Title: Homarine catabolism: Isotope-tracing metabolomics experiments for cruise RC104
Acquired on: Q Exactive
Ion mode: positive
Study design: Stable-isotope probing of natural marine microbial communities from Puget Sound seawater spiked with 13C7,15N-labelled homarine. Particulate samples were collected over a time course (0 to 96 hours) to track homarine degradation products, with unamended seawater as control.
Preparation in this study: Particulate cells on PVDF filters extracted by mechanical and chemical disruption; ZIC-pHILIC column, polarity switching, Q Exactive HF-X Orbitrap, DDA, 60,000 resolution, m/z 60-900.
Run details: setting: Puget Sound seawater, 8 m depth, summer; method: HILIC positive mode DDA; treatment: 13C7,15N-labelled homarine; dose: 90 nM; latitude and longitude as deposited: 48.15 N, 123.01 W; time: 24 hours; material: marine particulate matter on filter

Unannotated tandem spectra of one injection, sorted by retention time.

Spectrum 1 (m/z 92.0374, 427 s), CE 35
52.0190 999
59.9745 79
65.0267 200
66.0220 109
76.0446 65
83.0597 73
92.0375 171

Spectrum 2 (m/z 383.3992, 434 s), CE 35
103.0393 253
127.1566 226
128.9537 997
156.8122 244
193.1339 999
311.7393 219
313.1754 400
364.8654 277
365.2076 292
379.3666 246

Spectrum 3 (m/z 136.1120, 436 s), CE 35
121.0888 21
136.1122 999

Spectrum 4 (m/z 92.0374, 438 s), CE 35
52.0190 999
62.9473 84
65.0268 157
74.0607 96
92.0374 142

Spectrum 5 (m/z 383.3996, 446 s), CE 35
69.9124 183
128.9534 999
145.0862 366
193.1339 995
247.3138 207
257.8502 193
276.9385 194
299.0763 200
313.1759 297
319.8399 202

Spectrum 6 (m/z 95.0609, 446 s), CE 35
53.9982 68
54.0346 156
58.8994 34
67.0550 96
68.0503 127
79.1128 51
95.0609 999

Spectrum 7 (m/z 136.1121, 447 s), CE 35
121.0888 18
136.1121 999

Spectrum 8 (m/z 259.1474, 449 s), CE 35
128.0459 298
171.1171 309
201.1278 290
217.1592 999

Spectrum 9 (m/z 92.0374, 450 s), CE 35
52.0190 999
65.0267 225
66.0219 78
72.9886 55
87.8766 63
92.0373 108

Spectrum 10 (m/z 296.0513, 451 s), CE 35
58.0757 59
62.9825 999
103.9210 69
129.0812 52
173.8857 60
212.0331 90
226.8963 56
252.0255 719

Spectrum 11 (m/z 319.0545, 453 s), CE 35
112.0737 85
128.9536 213
144.9931 286
234.0772 999

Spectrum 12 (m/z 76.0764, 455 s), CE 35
58.0659 995
59.0737 999
76.0764 746

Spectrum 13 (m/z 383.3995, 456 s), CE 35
72.0388 193
72.9116 194
72.9711 203
105.9932 200
128.9537 978
193.1336 830
217.8044 999
228.1206 197
313.1762 284
354.8252 197

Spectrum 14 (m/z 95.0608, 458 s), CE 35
53.9982 72
54.0346 171
67.0550 50
68.0503 179
95.0609 999

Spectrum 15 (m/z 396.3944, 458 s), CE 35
50.0413 127
59.0612 256
128.9537 999
144.9277 298
161.1371 112
164.0786 137
181.2196 120
224.7433 240
239.8950 119
351.9718 321

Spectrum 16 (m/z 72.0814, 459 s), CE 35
55.0550 211
57.0581 61
72.0815 999

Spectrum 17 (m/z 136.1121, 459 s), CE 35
121.0890 16
136.1122 999

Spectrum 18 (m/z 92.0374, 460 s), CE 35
52.0190 999
65.0268 174
66.0221 82
72.9381 63
73.0673 64
73.0791 70
92.0376 118

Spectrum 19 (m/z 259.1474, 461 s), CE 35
83.0861 301
95.0860 373
217.1589 999

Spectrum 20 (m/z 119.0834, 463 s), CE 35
58.0660 481
59.0693 721
59.0738 684
60.0708 126
60.0771 999

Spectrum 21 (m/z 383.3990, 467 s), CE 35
67.0349 166
76.1004 170
128.9539 999
128.9584 142
187.1596 157
193.1335 786
242.0953 189
254.0039 176
291.7903 161

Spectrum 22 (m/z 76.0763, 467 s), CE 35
58.0660 999
59.0738 943
76.0764 711

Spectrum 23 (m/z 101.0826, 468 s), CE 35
59.0611 40
67.9388 12
67.9616 13
73.0768 26
74.0972 87
84.0815 39
85.0013 12
101.0828 999

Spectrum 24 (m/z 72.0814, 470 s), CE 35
55.0550 201
56.0503 8
57.0581 69
72.0815 999

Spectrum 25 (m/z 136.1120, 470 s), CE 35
121.0889 18
136.1122 999

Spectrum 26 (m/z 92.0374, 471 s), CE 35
51.0000 81
52.0190 999
65.0268 188
66.0220 121
83.1195 97
92.0374 112

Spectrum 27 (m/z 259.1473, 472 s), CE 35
61.0861 391
79.0278 518
79.0304 416
135.8834 399
161.0963 482
162.1180 406
174.0137 999
213.1643 519
217.1592 906
231.1752 411

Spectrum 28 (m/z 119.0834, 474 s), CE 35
58.0659 475
59.0693 668
59.0737 739
60.0707 131
60.0771 999

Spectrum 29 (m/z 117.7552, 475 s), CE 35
58.0659 675
59.0737 999

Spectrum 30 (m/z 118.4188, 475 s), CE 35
58.0659 763
59.0737 999

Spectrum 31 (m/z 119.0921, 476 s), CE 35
58.0659 22
59.0693 37
59.0738 30
60.0708 8
60.0771 54
119.0899 999

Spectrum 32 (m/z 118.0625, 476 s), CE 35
58.0659 761
59.0738 999

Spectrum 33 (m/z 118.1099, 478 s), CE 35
58.0659 734
59.0737 999

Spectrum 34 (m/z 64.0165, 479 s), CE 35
54.2454 645
55.0049 623
57.2988 552
61.7903 611
64.0191 999

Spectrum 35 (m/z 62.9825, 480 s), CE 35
59.5410 47
61.3148 43
62.9825 999

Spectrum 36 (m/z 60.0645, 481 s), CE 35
60.0452 370
60.0582 351
60.0645 999

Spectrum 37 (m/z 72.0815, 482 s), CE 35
55.0550 230
57.0581 72
72.0815 999

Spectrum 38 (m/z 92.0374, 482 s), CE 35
51.9447 66
52.0190 999
56.0503 91
65.0267 205
74.0609 66
86.9633 66
92.0374 165

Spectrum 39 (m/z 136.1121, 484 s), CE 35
121.0889 19
136.1122 999

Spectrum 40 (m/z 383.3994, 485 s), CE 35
120.9503 187
128.9538 999
144.9936 218
171.9923 170
193.1339 502
227.1429 189
235.0801 248
310.9485 168
347.2776 189
379.8941 173

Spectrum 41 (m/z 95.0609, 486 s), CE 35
53.9983 83
54.0347 208
61.0749 43
67.0550 78
68.0502 89
77.9926 47
79.0337 47
86.9346 40
95.0609 999

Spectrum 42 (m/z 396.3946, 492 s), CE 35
59.0612 177
62.9824 152
128.9536 844
144.9274 183
215.8125 999
234.0763 116
236.7782 126
309.9986 130
351.9722 278
380.3165 129

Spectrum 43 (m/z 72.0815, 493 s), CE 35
55.0550 211
57.0581 64
72.0815 999

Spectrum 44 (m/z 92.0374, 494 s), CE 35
52.0190 999
65.0268 192
67.0233 99
72.9178 76
76.0817 69
81.9410 73

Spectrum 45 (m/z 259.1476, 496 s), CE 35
60.0816 632
72.9098 474
73.0722 439
126.0684 472
174.0141 999
205.0719 421
213.1641 540
217.1589 467
223.0493 480
242.1146 447

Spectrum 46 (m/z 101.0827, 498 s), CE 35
56.0502 13
57.0707 28
59.0611 28
74.0973 61
76.9704 12
84.0814 50
101.0828 999

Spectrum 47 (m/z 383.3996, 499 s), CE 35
88.9204 109
128.9539 699
145.9309 109
193.1339 380
215.0646 138
215.0769 999
286.2585 114
301.9971 198
365.0072 128
365.8667 129

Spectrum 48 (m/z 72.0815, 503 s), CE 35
55.0551 203
57.0581 70
72.0815 999

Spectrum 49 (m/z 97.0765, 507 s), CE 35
51.9995 9
56.0503 17
56.9655 22
57.9585 7
70.0659 46
78.9638 8
97.0765 999

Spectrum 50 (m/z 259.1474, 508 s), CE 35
89.9016 375
96.0452 543
125.9836 441
130.0865 488
133.1014 643
164.0275 398
174.0135 657
175.1121 615
217.1589 999
231.1746 891

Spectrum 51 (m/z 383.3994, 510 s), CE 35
62.9825 147
128.9536 999
159.1085 131
193.1338 400
272.0844 250
301.9759 165
313.1760 176
344.2853 139
357.6711 140
364.8657 157

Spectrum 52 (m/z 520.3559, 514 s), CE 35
128.9537 759
173.8245 344
226.9405 341
229.9339 300
251.0471 577
307.1093 354
363.1721 999
365.3935 383
419.2347 637
520.3563 384

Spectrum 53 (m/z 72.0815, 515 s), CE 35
55.0551 201
57.0581 67
72.0815 999

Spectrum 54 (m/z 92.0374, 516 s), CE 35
52.0190 999
65.0267 192
68.0354 65
74.0609 74
92.0376 147

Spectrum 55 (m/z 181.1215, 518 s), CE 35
62.9825 94
89.0555 306
134.1129 105
136.0640 99
163.0981 999
181.1216 160

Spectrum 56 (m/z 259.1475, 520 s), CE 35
55.9631 399
68.9731 431
75.8910 360
75.9006 416
77.9916 388
150.9033 393
160.1311 390
180.9567 393
189.1636 378
217.1589 999

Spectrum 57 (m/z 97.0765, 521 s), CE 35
56.0504 22
56.9657 17
70.0659 16
97.0766 999

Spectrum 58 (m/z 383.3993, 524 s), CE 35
54.9996 182
75.8959 156
128.9535 634
193.1337 612
216.2322 372
216.2447 999
219.7523 185
305.6856 172

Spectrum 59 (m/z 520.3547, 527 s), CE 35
128.9537 607
144.9278 480
203.7970 409
224.7512 655
251.0469 695
307.1089 542
363.1712 999
378.9691 416
419.2343 819
475.2958 640

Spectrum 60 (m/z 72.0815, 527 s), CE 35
55.0550 208
57.0581 67
72.0815 999

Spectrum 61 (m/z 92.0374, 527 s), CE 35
50.9877 69
52.0190 999
65.0267 248
70.9684 67
74.0607 115
92.0376 108

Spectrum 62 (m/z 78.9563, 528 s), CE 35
57.2272 247
57.2401 231
69.5881 222
72.5776 212
78.9563 999

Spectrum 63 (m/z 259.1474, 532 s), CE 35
57.0706 494
73.9892 441
128.9537 999
171.1166 656
173.1321 577
189.1637 485
199.1483 549
217.1588 910
231.1737 716
253.0036 503

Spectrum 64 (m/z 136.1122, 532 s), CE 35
121.0889 17
136.1122 999

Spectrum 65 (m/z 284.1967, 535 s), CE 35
54.0813 86
74.9664 88
78.9564 157
144.9276 172
148.8553 92
200.0211 167
214.1245 110
239.1389 999

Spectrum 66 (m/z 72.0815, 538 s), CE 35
55.0550 214
57.0581 73
72.0815 999

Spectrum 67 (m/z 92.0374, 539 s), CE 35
52.0190 999
57.0813 73
65.0267 128
66.0218 67
73.9532 66
92.0373 97

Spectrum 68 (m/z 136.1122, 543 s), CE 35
121.0890 17
136.1122 999

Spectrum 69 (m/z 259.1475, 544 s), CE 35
50.9294 374
57.0707 591
57.9178 412
119.0855 393
217.1588 999
218.9408 735
218.9530 887
231.1743 988

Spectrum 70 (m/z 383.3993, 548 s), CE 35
146.9966 251
161.1052 272
193.1337 999
291.8757 234
313.1772 349
379.9859 307

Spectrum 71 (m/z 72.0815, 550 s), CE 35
55.0550 205
57.0581 65
72.0815 999

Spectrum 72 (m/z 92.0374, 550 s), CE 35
52.0190 999
65.0267 282
66.0219 84
75.9099 92
92.0373 133

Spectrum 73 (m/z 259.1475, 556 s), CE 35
56.0672 300
63.0819 286
113.8804 303
152.0101 332
153.1592 302
189.1638 353
217.1581 651
219.1718 660
219.1846 999
231.1751 390

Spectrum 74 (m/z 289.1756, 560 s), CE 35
116.9931 94
186.1125 928
214.8567 999
226.1071 280
244.1182 176
281.2563 92

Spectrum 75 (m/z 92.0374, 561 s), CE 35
52.0190 999
65.0267 222
72.9749 72
73.0351 62
73.0485 78
73.0508 91
92.0373 117

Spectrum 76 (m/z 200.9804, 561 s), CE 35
118.8807 999
195.9280 210
200.9806 916

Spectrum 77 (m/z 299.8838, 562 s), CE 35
53.0822 792
62.0609 999
73.9266 671
75.9868 822
76.0443 811
209.0400 804
271.7995 808
278.1898 817

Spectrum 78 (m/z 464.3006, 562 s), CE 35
61.0763 744
72.9428 999
75.9732 846
173.0808 829
192.8184 878
266.7192 962
383.1395 930

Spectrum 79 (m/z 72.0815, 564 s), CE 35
55.0550 208
57.0581 72
72.0815 999

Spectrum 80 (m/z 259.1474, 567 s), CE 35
58.9909 58
86.9068 68
105.0700 86
126.9167 60
192.0256 60
212.8920 72
214.1380 999
217.1585 140

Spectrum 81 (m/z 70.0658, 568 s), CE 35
68.0502 16
70.0659 999

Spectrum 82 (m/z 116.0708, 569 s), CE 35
70.0659 999
116.0709 349

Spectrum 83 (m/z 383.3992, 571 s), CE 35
52.0802 352
54.9385 362
55.0469 388
114.9114 504
193.1335 999
275.0079 383
295.2366 406
301.9961 660
315.8646 412
379.8842 525

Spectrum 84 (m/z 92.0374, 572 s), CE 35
52.0190 999
62.9317 61
63.0928 66
65.0268 237
73.0494 80
74.0609 105
92.0375 104

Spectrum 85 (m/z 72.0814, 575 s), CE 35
55.0550 188
57.0581 65
72.0815 999

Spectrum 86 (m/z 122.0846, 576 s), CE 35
75.0763 999

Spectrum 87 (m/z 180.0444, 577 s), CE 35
56.9656 999
75.8957 98
97.9919 201
104.1098 92
116.0022 719
122.0965 140
134.0124 426
152.0231 102
157.0286 85
171.9293 99

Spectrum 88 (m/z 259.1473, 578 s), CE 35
110.0793 400
130.0862 304
194.9908 373
213.0000 378
217.1584 472
219.7983 999
231.1750 446
235.9764 455
253.9870 441
254.0277 591

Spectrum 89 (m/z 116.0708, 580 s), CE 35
70.0659 999
116.0709 345

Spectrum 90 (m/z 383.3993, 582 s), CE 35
193.1337 999
204.0550 407
262.7163 330
313.1771 456
379.4376 406

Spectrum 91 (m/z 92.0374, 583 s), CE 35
52.0190 999
65.0267 230
66.0218 79
79.0983 86

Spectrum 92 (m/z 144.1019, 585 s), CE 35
58.0659 17
144.1020 999

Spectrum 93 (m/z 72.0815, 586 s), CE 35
55.0550 187
57.0581 67
72.0815 999

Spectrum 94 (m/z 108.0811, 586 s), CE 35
67.0548 13
101.8995 12
104.0076 13
108.0812 999

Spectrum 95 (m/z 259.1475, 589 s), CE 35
115.8555 440
194.8499 618
200.1160 999
200.9805 723
212.8609 506
217.1587 644
218.2475 481
231.1743 739
244.1048 707
254.0288 637

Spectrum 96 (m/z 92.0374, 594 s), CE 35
52.0190 999
65.0268 265
66.0219 81
92.0378 82

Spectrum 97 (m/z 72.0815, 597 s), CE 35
55.0550 179
57.0581 66
72.0815 999

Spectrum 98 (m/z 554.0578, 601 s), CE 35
70.0455 907
95.9594 924
268.1524 999
311.2728 875
365.2668 920
379.7633 947

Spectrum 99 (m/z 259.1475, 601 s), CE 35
84.0461 656
131.0030 597
171.1186 735
202.9580 774
217.1589 999

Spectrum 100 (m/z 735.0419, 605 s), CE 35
56.9456 896
83.9840 893
120.8838 999
226.9057 864
229.7504 939
286.9043 839
353.9523 830
410.4126 915
459.9324 802
564.3895 893

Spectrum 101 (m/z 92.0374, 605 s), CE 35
52.0190 999
65.0267 165
85.9389 82
92.0375 143

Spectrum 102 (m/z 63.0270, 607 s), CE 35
59.9673 17
61.0114 274
63.0271 999

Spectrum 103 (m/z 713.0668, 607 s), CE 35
71.0378 226
88.0642 522
177.0435 815
179.0406 999
283.0496 414
285.0469 900
287.0437 467
336.0529 260
338.0501 973
340.0470 852

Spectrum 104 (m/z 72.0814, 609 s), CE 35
55.0550 186
57.0581 60
72.0815 999

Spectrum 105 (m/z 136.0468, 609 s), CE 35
63.0271 811
64.0265 202
64.0304 576
73.0291 942
74.0325 999

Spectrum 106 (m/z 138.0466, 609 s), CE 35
63.0271 49
64.0304 30
65.0228 562
66.0262 321
73.0291 422
74.0325 570
75.0334 27
91.0395 29
92.0429 53
138.0468 999

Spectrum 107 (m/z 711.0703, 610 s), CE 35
71.0378 201
88.0642 470
177.0436 999
179.0406 725
283.0499 576
285.0469 731
287.0438 235
336.0533 522
338.0502 940
340.0474 343

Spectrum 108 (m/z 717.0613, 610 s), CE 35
88.0642 413
90.0612 319
177.0435 434
179.0405 999
181.0374 578
285.0468 513
287.0438 803
289.0407 330
340.0471 802
342.0442 608

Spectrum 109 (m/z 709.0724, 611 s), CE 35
71.0378 165
88.0642 442
177.0436 999
179.0405 306
218.8707 91
230.0476 68
283.0500 767
285.0471 417
336.0533 730
338.0504 570

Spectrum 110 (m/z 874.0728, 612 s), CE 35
177.0436 605
179.0411 747
283.0508 563
285.0475 606
287.0438 555
338.0509 999
340.0473 715
446.0544 342
552.0580 373
553.0605 384

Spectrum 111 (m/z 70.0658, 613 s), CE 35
52.9746 5
53.0394 50
68.0502 28
70.0659 999

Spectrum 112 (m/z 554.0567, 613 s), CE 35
54.9462 644
80.9328 692
88.0643 848
177.0432 915
179.0405 908
181.0364 966
214.1295 658
285.0460 999

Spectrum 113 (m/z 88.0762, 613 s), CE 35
70.0659 999
71.0499 62
71.0692 93
88.0763 821

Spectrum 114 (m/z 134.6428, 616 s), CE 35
63.0271 803
73.0292 999

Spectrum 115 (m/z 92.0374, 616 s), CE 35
52.0190 999
65.0267 189
69.9314 78
72.9381 77
92.0376 92

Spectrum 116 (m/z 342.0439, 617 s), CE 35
73.9911 671
119.9823 729
120.8925 669
126.0746 767
139.9913 744
179.0407 764
181.0382 999
182.9375 702
192.8150 739
314.7099 642

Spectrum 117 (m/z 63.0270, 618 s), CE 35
59.9673 18
61.0114 273
63.0271 999

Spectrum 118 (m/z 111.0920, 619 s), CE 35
70.0658 156
111.0920 999
